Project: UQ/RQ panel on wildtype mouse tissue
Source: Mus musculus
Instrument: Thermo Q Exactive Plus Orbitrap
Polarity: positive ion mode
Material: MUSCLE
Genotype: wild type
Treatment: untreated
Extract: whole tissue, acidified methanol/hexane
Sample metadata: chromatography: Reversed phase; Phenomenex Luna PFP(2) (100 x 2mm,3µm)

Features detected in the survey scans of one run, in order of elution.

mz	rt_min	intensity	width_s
757.594	9.48	1.9e4	2
899.747	9.48	2.7e4	1
671.467	9.48	1.9e4	3
629.480	9.48	1.6e4	3
916.698	9.49	2.6e4	10
619.439	9.49	2.5e4	15
611.601	9.49	1.9e4	5
903.670	9.49	1.9e4	1
732.544	9.49	1.8e4	1
671.475	9.49	1.7e4	3
605.420	9.49	2.0e4	1
837.596	9.49	1.8e4	1
774.568	9.49	1.6e4	3
737.547	9.49	2.3e4	17
693.473	9.49	1.8e4	9
840.667	9.49	1.7e4	1
642.512	9.49	1.6e4	20
644.494	9.50	2.4e4	2
880.617	9.50	1.7e4	2
947.726	9.50	1.6e4	1
600.471	9.50	2.1e4	53
872.750	9.50	2.3e4	6
903.644	9.50	1.8e4	2
785.575	9.51	2.0e4	2
879.642	9.51	2.5e4	4
859.688	9.51	1.9e4	3
677.478	9.51	1.8e4	2
837.606	9.51	1.7e4	1
659.516	9.52	1.5e4	2
928.720	9.52	1.7e4	1
836.582	9.52	1.5e4	3
614.483	9.52	1.6e4	5
638.616	9.52	1.6e4	1
855.637	9.52	2.6e4	8
644.503	9.52	2.4e4	6
949.686	9.53	2.6e4	13
648.473	9.53	2.1e4	4
840.683	9.53	2.0e4	2
813.621	9.53	2.0e4	3
856.653	9.53	1.9e4	9
631.472	9.53	1.8e4	5
770.626	9.53	1.7e4	1
803.607	9.53	1.7e4	2
759.576	9.53	1.6e4	3
827.605	9.53	1.6e4	1
861.620	9.53	1.6e4	7
871.740	9.53	3.5e4	1
951.692	9.53	3.0e4	11
773.427	9.53	2.2e4	2
842.702	9.53	1.9e4	8
629.476	9.53	2.1e4	3
928.705	9.53	2.1e4	3
901.685	9.53	1.8e4	2
845.617	9.53	1.8e4	3
776.573	9.53	1.7e4	3
638.604	9.53	1.7e4	2
924.771	9.53	3.8e4	14
940.747	9.53	3.3e4	29
686.421	9.53	2.7e4	3
811.577	9.53	2.3e4	3
635.460	9.53	2.0e4	12
611.602	9.53	2.0e4	7
890.662	9.53	2.0e4	1
671.470	9.53	2.0e4	11
788.602	9.53	1.9e4	4
655.492	9.53	1.5e4	14
927.711	9.55	2.5e4	1
903.643	9.55	1.8e4	1
925.710	9.55	3.6e4	5
864.647	9.55	1.6e4	4
677.484	9.55	1.8e4	2
773.447	9.55	1.6e4	1
629.487	9.56	1.6e4	1
673.490	9.56	2.4e4	11
929.690	9.56	2.2e4	1
926.689	9.56	2.1e4	1
802.613	9.56	2.0e4	2
859.692	9.56	1.9e4	1
856.661	9.56	1.6e4	1
659.527	9.56	1.6e4	2
943.721	9.56	2.3e4	6
752.514	9.56	2.1e4	2
605.419	9.56	2.0e4	4
799.576	9.56	2.4e4	5
843.715	9.56	2.2e4	3
639.421	9.56	2.1e4	16
727.462	9.57	2.0e4	13
675.500	9.57	1.8e4	7
638.613	9.57	1.6e4	2
925.710	9.57	4.2e4	3
941.742	9.57	3.2e4	4
649.451	9.57	2.7e4	8
840.681	9.57	2.4e4	4
947.726	9.57	1.9e4	2
785.586	9.57	1.9e4	2
901.693	9.57	1.8e4	1
856.649	9.57	1.7e4	4
863.636	9.58	3.1e4	10
932.680	9.58	2.2e4	3
799.566	9.58	2.2e4	1
